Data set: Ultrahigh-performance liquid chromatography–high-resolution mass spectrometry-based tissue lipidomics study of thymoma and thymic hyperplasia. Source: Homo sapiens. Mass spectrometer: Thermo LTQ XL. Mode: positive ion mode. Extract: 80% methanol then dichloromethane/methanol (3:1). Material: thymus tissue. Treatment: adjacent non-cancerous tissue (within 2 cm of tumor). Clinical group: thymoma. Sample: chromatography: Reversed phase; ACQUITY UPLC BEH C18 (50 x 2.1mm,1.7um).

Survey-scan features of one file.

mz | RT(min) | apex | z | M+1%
947.281 | 15.21 | 6.3e3 | - | -
953.737 | 15.21 | 6.0e3 | 1 | 62
794.816 | 15.21 | 5.4e3 | - | -
139.049 | 15.21 | 3.7e3 | - | -
701.251 | 15.21 | 3.5e3 | - | -
822.715 | 15.23 | 6.4e4 | 1 | 42
977.817 | 15.23 | 4.8e4 | 1 | 27
812.695 | 15.23 | 3.8e4 | 1 | 53
924.784 | 15.23 | 1.2e4 | 1 | 69
906.315 | 15.23 | 9.4e3 | - | -
114.065 | 15.23 | 8.3e3 | - | -
662.640 | 15.23 | 7.1e3 | - | -
746.626 | 15.23 | 5.6e3 | - | -
928.783 | 15.23 | 4.3e3 | - | -
416.372 | 15.23 | 3.2e3 | - | -
794.684 | 15.25 | 5.0e4 | 1 | 45
848.730 | 15.25 | 1.5e4 | 1 | 55
597.598 | 15.25 | 1.1e4 | - | -
852.725 | 15.25 | 8.8e3 | - | -
637.657 | 15.25 | 6.9e3 | - | -
665.689 | 15.25 | 5.9e3 | - | -
899.674 | 15.25 | 4.8e3 | - | -
670.595 | 15.25 | 4.3e3 | - | -
799.637 | 15.25 | 4.0e3 | - | -
620.631 | 15.26 | 2.2e4 | 1 | 46
872.730 | 15.26 | 6.9e3 | - | -
1002.827 | 15.26 | 4.7e3 | 1 | 78
1036.869 | 15.26 | 4.0e3 | - | -
698.626 | 15.26 | 3.9e3 | - | -
201.008 | 15.26 | 3.4e3 | - | -
172.096 | 15.26 | 3.1e3 | - | -
955.774 | 15.26 | 3.0e3 | - | -
878.742 | 15.28 | 4.0e4 | 1 | 54
624.626 | 15.28 | 1.9e4 | - | -
900.762 | 15.28 | 1.1e4 | - | -
268.299 | 15.28 | 6.0e3 | - | -
560.575 | 15.28 | 4.9e3 | - | -
918.736 | 15.28 | 4.4e3 | - | -
594.580 | 15.28 | 4.3e3 | - | -
851.708 | 15.28 | 3.8e3 | - | -
